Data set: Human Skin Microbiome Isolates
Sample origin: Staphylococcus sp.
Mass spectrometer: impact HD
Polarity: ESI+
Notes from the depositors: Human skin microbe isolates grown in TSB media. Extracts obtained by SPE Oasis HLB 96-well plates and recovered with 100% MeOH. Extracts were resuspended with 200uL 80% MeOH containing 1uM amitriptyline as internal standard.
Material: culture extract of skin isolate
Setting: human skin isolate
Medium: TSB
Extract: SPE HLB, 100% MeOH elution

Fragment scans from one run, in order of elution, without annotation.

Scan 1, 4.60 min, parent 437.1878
Product m/z;I(rel)
70.0270;10
303.1078;36
375.1896;13
397.1737;319
398.1763;79
399.1691;18
415.1828;68
416.1937;14
435.2670;14
437.1876;999

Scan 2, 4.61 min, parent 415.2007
Product m/z;I(rel)
91.0185;46
105.0371;62
107.0525;99
116.0383;48
119.0547;999
120.0582;99
129.0714;55
130.9711;126
135.0513;92
148.9865;74
223.0299;102
285.1243;66
375.2048;45
413.2092;47

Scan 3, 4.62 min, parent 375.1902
Product m/z;I(rel)
154.9900;50
179.0292;80
195.0624;52
211.0585;201
212.0629;32
302.1211;67
319.1237;102
343.1620;580
344.1659;187
358.1865;998
359.1901;288
360.1876;70
375.1900;999

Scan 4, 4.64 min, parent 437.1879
Product m/z;I(rel)
95.0520;32
110.0392;54
130.9724;48
148.9847;35
183.1263;44
211.1248;75
303.1085;46
375.1941;34
397.1730;999
398.1769;204
399.1729;38
415.1836;182
435.2654;67
437.1883;477

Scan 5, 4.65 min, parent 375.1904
Product m/z;I(rel)
130.9728;71
148.9854;50
154.9911;52
179.0298;96
195.0619;52
211.0589;205
302.1213;61
319.1232;138
343.1625;751
344.1666;187
358.1870;999
359.1891;248
360.1863;95
375.1897;826

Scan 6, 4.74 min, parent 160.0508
Product m/z;I(rel)
65.9637;73
74.9712;58
92.9857;158
111.9973;52
112.9595;70
115.0220;252
117.0263;131
129.0300;56
130.0361;999
131.0458;95
132.0520;193
142.0378;68
143.0466;233
160.0498;461

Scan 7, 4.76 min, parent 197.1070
Product m/z;I(rel)
70.0259;503
72.0430;147
77.0009;114
91.0179;135
98.0266;557
100.0422;161
105.0002;482
119.0192;340
124.0816;489
141.1114;159
153.0409;243
154.0472;999
169.1093;516
197.1066;468

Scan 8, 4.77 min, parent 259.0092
Product m/z;I(rel)
82.9465;68
98.9425;176
100.9576;71
105.0011;67
112.9595;106
119.0566;66
130.9728;999
136.0462;124
148.9844;754
166.9528;84
166.9990;310
168.9493;78
184.9623;59
197.1061;63

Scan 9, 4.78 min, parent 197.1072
Product m/z;I(rel)
70.0261;480
72.0420;161
91.0203;178
98.0264;466
100.0415;94
105.0012;518
119.0181;327
124.0822;462
141.1106;113
153.0385;225
154.0472;999
155.0518;122
169.1094;347
197.1059;371

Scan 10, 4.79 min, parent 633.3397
Product m/z;I(rel)
183.1262;114
211.1237;84
213.0472;33
229.1366;56
280.1298;999
281.1323;234
308.1261;595
309.1305;104
326.1948;83

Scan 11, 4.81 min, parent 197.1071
Product m/z;I(rel)
70.0265;354
72.0420;234
91.0193;56
98.0261;448
100.0420;73
112.0800;52
119.0218;45
124.0822;352
137.0441;53
141.1104;116
153.0397;97
154.0474;999
169.1085;99
197.1059;258

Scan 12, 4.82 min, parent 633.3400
Product m/z;I(rel)
116.0392;40
183.1263;113
185.0470;86
211.1246;100
213.0444;52
229.1390;75
233.1095;40
280.1301;999
281.1325;286
308.1257;576
309.1283;153
326.1964;68

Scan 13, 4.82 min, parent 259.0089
Product m/z;I(rel)
98.9397;115
107.0151;54
112.9590;151
130.9734;999
148.9851;723
154.0467;65
166.9525;96
166.9971;247
184.9672;75
197.1092;94
211.0289;58

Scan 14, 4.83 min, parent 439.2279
Product m/z;I(rel)
130.9735;37
167.0359;97
185.0486;218
186.0513;34
195.0333;36
212.0615;209
213.0463;163
214.0551;34
262.1183;44
280.1302;999
281.1312;212
308.1252;44
437.1861;198

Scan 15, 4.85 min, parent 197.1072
Product m/z;I(rel)
70.0264;527
72.0410;154
98.0268;613
100.0426;149
104.9997;126
111.9957;99
124.0821;481
126.0503;142
141.1121;152
153.0402;260
154.0474;999
169.1084;394
170.0730;92
197.1066;378

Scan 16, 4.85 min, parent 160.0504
Product m/z;I(rel)
83.9787;53
92.9861;119
103.0218;64
115.0233;149
116.0325;58
117.0271;128
130.0358;999
130.9732;65
131.0409;69
132.0537;181
133.0250;51
142.0358;96
143.0455;260
160.0507;231

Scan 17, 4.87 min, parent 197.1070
Product m/z;I(rel)
70.0263;561
72.0422;117
91.0191;88
98.0261;527
100.0426;130
124.0814;511
137.0415;83
141.1108;242
148.9845;86
153.0392;285
154.0472;999
169.1102;400
180.0798;84
197.1073;389

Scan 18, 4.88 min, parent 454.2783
Product m/z;I(rel)
70.0273;37
121.0367;38
130.9740;152
148.9866;34
166.9542;71
166.9997;50
168.9952;41
171.0379;50
184.9668;41
223.0289;56
255.2154;999
256.2171;160
257.2237;33
267.1053;35

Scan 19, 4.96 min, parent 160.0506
Product m/z;I(rel)
82.9431;80
83.9792;56
92.9859;245
115.0226;170
116.0212;45
117.0265;187
130.0365;999
131.0394;144
132.0520;326
142.0375;61
143.0459;357
148.9843;60
160.0500;340

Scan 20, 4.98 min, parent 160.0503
Product m/z;I(rel)
83.9786;80
92.9848;222
98.9874;66
112.9585;69
115.0227;328
117.0252;130
130.0362;999
131.0419;85
132.0522;322
142.0375;94
143.0440;366
144.0289;65
158.0362;68
160.0502;313

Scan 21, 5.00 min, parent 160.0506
Product m/z;I(rel)
82.9430;68
92.9856;234
115.0221;283
117.0244;124
118.0315;50
129.0269;56
130.0362;999
130.9729;46
131.0423;141
132.0518;237
133.0234;55
142.0355;50
143.0446;368
160.0497;323

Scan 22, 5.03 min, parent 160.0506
Product m/z;I(rel)
92.9854;160
98.9524;47
102.0148;45
115.0240;152
117.0259;128
130.0361;999
131.0408;66
132.0500;139
142.0373;70
143.0452;253
148.9841;87
160.0503;341

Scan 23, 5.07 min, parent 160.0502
Product m/z;I(rel)
74.9735;43
92.9856;177
111.9972;92
115.0237;142
116.0306;77
117.0274;129
130.0358;999
130.9739;43
132.0508;169
142.0385;84
143.0471;200
160.0492;267

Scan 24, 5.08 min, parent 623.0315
Product m/z;I(rel)
289.9293;84
331.9431;150
351.9493;89
393.9624;257
413.9689;158
415.9646;139
455.9817;194
457.9786;73
475.9891;241
477.9851;400
540.0034;999
541.0063;90
558.0154;334
623.0313;840

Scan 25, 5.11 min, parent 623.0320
Product m/z;I(rel)
289.9292;90
331.9428;147
351.9498;102
393.9628;253
413.9698;142
415.9662;146
455.9817;199
457.9787;82
475.9890;280
477.9848;411
540.0031;999
541.0076;104
558.0155;354
623.0319;796

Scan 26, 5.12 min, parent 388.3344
Product m/z;I(rel)
70.0267;48
110.0409;55
130.9722;155
167.0588;57
176.9816;44
255.2140;656
256.2178;103
269.2314;999
270.2338;321
299.1504;67

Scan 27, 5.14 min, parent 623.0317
Product m/z;I(rel)
289.9288;77
331.9424;128
351.9503;95
393.9630;240
395.9597;60
413.9708;139
415.9659;143
455.9822;189
475.9882;225
477.9845;377
540.0034;999
541.0055;102
558.0157;330
623.0314;806

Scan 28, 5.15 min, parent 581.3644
Product m/z;I(rel)
211.1242;19
222.0175;20
229.1342;31
283.2496;213
284.2583;49
368.6618;20
437.1864;33
504.2939;118
505.2937;22
581.3646;999

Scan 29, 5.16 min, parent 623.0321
Product m/z;I(rel)
289.9295;70
331.9433;128
351.9496;92
393.9629;233
413.9711;144
415.9655;139
455.9827;213
457.9789;75
475.9896;244
477.9853;352
540.0041;999
541.0038;81
558.0146;315
623.0315;762

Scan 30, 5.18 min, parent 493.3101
Product m/z;I(rel)
116.0395;31
136.0484;93
148.9878;30
171.0410;43
191.0014;39
229.1354;138
230.1418;42
493.3101;999
